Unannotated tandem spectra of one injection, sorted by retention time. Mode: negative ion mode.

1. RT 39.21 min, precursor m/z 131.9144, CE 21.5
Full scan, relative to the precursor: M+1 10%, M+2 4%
m/e, Int.
70.0534, 3
70.0574, 11
99.9242, 11
100.9319, 6
115.9193, 100

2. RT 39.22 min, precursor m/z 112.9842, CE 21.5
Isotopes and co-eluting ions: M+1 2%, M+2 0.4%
m/e, Int.
68.9942, 100
112.9842, 10

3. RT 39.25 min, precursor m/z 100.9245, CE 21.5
m/e, Int.
93.8957, 2
100.9245, 100

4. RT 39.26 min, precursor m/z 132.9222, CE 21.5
m/e, Int.
100.9320, 6
115.9193, 100
116.9194, 5
132.9220, 21

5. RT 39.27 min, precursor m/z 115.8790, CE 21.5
m/e, Int.
99.9243, 100
115.8826, 5

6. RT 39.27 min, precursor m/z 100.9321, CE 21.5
m/e, Int.
70.0479, 4
70.0522, 2
83.9295, 1
100.9321, 100

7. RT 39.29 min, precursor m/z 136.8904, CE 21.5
m/e, Int.
70.9404, 9
70.9445, 6
93.0332, 6
136.8904, 100

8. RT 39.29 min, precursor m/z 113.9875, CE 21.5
m/e, Int.
51.0018, 11
68.9942, 100
69.9976, 98
72.0185, 12
89.8911, 12
97.9299, 72
113.9877, 20

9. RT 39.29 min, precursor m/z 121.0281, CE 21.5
m/e, Int.
55.2729, 7
63.1692, 7
69.5333, 76
69.5376, 46
85.5991, 7
92.5304, 7
97.2680, 11
121.0281, 100

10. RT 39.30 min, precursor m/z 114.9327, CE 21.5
m/e, Int.
68.9941, 5
97.9296, 9
99.9243, 66
114.9326, 100

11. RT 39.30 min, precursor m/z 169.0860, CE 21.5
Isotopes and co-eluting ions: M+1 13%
m/e, Int.
58.4654, 9
71.2290, 35
71.2329, 23
90.1837, 8
109.5595, 10
125.0957, 100
153.5555, 9
169.0856, 30

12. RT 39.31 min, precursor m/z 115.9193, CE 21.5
m/e, Int.
99.9243, 11
115.9193, 100

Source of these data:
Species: Solanum lycopersicum
MS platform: Thermo Q Exactive Plus Orbitrap
This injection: material: roots; method: C30 reversed phase, negative mode; treatment: hypoxia (48 h waterlogging); extract: isopropanol/chloroform/methanol lipid extraction; strain: Moneymaker; chromatography: Reversed phase; Thermo Accucore C30 (150 x 2.1mm,2.6um)
Title: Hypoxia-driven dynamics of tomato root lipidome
